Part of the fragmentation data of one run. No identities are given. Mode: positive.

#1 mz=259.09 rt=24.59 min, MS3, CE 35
138.030 | 4
192.067 | 13
215.249 | 67
231.156 | 100
233.441 | 4
241.134 | 4

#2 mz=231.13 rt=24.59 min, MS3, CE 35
149.031 | 6
160.072 | 34
213.067 | 100
214.142 | 74

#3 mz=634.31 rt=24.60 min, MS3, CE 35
310.029 | 26
472.262 | 100
616.428 | 35

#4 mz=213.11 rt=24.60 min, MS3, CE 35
69.933 | 26
115.980 | 100

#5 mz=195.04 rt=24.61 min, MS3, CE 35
98.011 | 6
125.918 | 100
167.318 | 6

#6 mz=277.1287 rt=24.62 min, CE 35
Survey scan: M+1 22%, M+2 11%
109.964 | 13
137.911 | 6
155.996 | 8
191.972 | 7
215.199 | 9
231.102 | 85
235.210 | 11
259.078 | 100

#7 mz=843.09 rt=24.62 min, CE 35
435.066 | 10
814.448 | 100
825.353 | 36

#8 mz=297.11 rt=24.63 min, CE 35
182.033 | 8
232.922 | 3
251.123 | 28
261.059 | 19
262.145 | 20
279.000 | 100
280.193 | 3
281.210 | 6
288.898 | 4

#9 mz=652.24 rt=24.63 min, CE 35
472.257 | 18
601.864 | 4
616.397 | 4
634.301 | 100

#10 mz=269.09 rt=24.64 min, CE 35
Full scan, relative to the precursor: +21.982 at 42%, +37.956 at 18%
137.009 | 100
224.979 | 3
228.066 | 5
251.312 | 14

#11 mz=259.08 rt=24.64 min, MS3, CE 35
163.962 | 6
192.159 | 9
214.700 | 13
215.343 | 34
231.160 | 100

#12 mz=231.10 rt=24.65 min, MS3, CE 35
148.979 | 10
160.016 | 72
172.204 | 6
213.070 | 100
214.158 | 63

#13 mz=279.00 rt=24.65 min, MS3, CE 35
233.060 | 12
237.134 | 9
251.193 | 17
261.062 | 100
262.067 | 50

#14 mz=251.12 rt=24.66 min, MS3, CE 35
118.939 | 6
135.993 | 26
188.015 | 8
190.958 | 11
206.174 | 21
216.101 | 10
233.007 | 100
234.167 | 5

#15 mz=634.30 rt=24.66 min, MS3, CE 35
181.667 | 8
223.079 | 10
244.387 | 31
292.156 | 11
310.225 | 84
426.505 | 18
454.248 | 12
472.366 | 100
579.864 | 4
616.410 | 34

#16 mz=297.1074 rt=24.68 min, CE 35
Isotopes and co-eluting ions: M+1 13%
182.047 | 8
237.104 | 4
251.166 | 22
261.062 | 21
262.079 | 14
279.032 | 100
280.013 | 4

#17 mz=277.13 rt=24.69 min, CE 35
109.883 | 13
155.986 | 7
192.108 | 8
210.054 | 4
215.138 | 14
231.168 | 67
235.240 | 5
259.040 | 100

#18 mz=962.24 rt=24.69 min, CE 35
761.165 | 30
797.238 | 17
873.963 | 100

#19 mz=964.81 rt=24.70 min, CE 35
429.453 | 33
530.358 | 100
621.234 | 75
658.458 | 17
660.184 | 13
691.712 | 36
703.360 | 30
722.234 | 50
754.380 | 26
824.570 | 36
841.549 | 23
859.302 | 5
877.077 | 24
930.007 | 36
933.638 | 41

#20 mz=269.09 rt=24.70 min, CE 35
137.019 | 100
196.178 | 5
223.241 | 11
228.196 | 3
232.877 | 4
251.172 | 48
260.222 | 5
262.816 | 6

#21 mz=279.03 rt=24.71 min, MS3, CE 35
233.069 | 10
237.070 | 14
251.216 | 13
261.089 | 100
262.105 | 54

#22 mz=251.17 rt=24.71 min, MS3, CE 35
135.914 | 24
188.000 | 12
191.008 | 27
206.010 | 10
216.156 | 10
233.164 | 100
234.186 | 7

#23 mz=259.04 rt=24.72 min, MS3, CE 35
192.073 | 18
215.185 | 41
231.070 | 100

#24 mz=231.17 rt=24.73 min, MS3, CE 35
160.062 | 40
195.994 | 4
213.083 | 85
214.147 | 100

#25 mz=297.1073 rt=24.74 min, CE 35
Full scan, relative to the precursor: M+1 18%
182.023 | 9
251.116 | 26
261.079 | 17
262.166 | 15
279.045 | 100
280.097 | 4

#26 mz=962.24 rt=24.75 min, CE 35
449.806 | 100
495.503 | 87

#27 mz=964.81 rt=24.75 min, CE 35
400.443 | 100
428.932 | 24
495.059 | 39
528.510 | 28
621.592 | 78
625.377 | 23
674.982 | 44
704.143 | 80
716.622 | 23
727.585 | 92
754.778 | 55
784.563 | 13
823.477 | 18
874.124 | 18
946.451 | 79

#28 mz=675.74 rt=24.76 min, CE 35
302.062 | 25
338.005 | 52
411.739 | 29
413.793 | 23
491.197 | 31
492.364 | 27
510.230 | 31
528.208 | 19
530.010 | 59
551.938 | 21
560.619 | 22
577.065 | 20
594.768 | 20
603.797 | 40
604.840 | 29
608.415 | 71
618.350 | 75
622.505 | 41
655.221 | 16
657.437 | 100
658.384 | 58
667.397 | 45

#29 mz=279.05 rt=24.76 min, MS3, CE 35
233.049 | 8
237.043 | 14
251.199 | 12
261.066 | 100
262.041 | 47

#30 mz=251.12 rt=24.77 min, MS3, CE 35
85.003 | 5
136.041 | 33
145.967 | 5
188.129 | 9
190.989 | 34
206.109 | 10
233.073 | 100
233.942 | 5

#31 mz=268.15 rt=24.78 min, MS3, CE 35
212.140 | 100
252.193 | 4

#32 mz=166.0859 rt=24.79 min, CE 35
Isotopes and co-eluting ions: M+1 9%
119.959 | 100
148.914 | 10

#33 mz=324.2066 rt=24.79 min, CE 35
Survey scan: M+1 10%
268.155 | 100

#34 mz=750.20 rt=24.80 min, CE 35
319.999 | 6
378.350 | 3
453.897 | 39
558.874 | 24
576.600 | 30
581.652 | 8
599.748 | 14
636.904 | 61
652.093 | 34
705.834 | 23
707.644 | 100
714.299 | 5

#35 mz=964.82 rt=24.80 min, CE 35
430.315 | 43
517.286 | 23
528.342 | 22
564.473 | 15
643.180 | 31
648.081 | 43
777.506 | 8
859.255 | 100
900.382 | 39
946.471 | 89

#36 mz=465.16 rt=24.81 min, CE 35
227.122 | 6
243.126 | 12
271.074 | 43
289.228 | 100
291.230 | 11
310.194 | 36
311.170 | 12
447.182 | 16

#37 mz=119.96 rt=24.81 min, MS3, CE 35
59.236 | 16
93.072 | 100
100.853 | 37
102.869 | 80

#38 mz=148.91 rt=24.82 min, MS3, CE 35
106.864 | 8
130.833 | 100
146.409 | 11

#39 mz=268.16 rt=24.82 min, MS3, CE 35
212.059 | 100
252.130 | 7

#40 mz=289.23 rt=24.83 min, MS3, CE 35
227.179 | 7
243.134 | 12
271.135 | 100

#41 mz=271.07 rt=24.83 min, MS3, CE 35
121.107 | 5
227.151 | 89
243.217 | 100
256.965 | 9

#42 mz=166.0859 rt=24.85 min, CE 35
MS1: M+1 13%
120.051 | 100
149.001 | 10

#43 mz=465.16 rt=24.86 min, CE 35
243.134 | 15
271.174 | 38
289.195 | 100
291.225 | 5
310.203 | 24
311.303 | 6
447.343 | 16
449.111 | 4

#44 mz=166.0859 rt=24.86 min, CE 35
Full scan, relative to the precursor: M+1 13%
119.957 | 13
121.032 | 100
149.001 | 4
149.910 | 11

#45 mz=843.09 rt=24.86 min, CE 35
303.075 | 100

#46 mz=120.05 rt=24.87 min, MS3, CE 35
79.746 | 15
91.083 | 5
92.954 | 100

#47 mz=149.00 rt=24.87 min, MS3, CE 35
130.998 | 100

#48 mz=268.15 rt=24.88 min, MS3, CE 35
212.054 | 100
252.137 | 7

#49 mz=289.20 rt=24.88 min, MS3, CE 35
227.106 | 9
243.101 | 17
271.110 | 100

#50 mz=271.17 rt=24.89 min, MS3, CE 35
227.247 | 26
243.157 | 100

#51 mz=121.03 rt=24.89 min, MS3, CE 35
93.008 | 42
103.897 | 100

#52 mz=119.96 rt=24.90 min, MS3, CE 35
92.957 | 100

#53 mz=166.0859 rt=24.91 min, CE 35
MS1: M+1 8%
119.943 | 100
148.933 | 8

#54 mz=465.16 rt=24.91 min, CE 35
195.823 | 5
227.226 | 8
243.139 | 27
271.087 | 40
279.285 | 4
289.184 | 100
291.225 | 9
310.239 | 21
311.165 | 24
356.327 | 8
367.269 | 4
429.228 | 4
436.225 | 4
447.195 | 18

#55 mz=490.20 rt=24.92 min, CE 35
472.285 | 100

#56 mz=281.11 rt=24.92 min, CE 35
119.976 | 100
134.010 | 3
182.073 | 7
235.080 | 7
240.035 | 5
245.279 | 4
263.146 | 28
263.949 | 6

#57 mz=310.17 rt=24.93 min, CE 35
115.978 | 11
125.835 | 11
167.095 | 5
195.025 | 32
213.118 | 100
235.172 | 3
252.076 | 8
292.216 | 14
293.124 | 4

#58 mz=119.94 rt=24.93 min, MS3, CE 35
90.844 | 19
93.009 | 100
102.996 | 39

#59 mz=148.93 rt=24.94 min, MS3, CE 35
130.912 | 100

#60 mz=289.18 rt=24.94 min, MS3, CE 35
173.391 | 5
226.971 | 15
243.046 | 12
271.077 | 100

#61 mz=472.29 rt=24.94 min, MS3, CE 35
244.187 | 4
292.217 | 7
310.223 | 100
454.300 | 17

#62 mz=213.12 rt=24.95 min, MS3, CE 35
69.917 | 37
115.953 | 100
194.996 | 19

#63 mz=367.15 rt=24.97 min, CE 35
205.021 | 8
213.204 | 8
215.136 | 5
229.094 | 42
230.082 | 6
247.055 | 100
251.908 | 4
254.206 | 4
271.126 | 31
276.254 | 5
296.176 | 5
301.137 | 3
313.234 | 9
331.202 | 16
332.224 | 5
349.126 | 32
350.133 | 16

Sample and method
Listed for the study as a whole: food metagenome, blank sample
Mass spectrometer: LTQ-FT (Thermo Fisher Scientific)
This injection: food: Pork sausage Vienna; organism: food metagenome
Title: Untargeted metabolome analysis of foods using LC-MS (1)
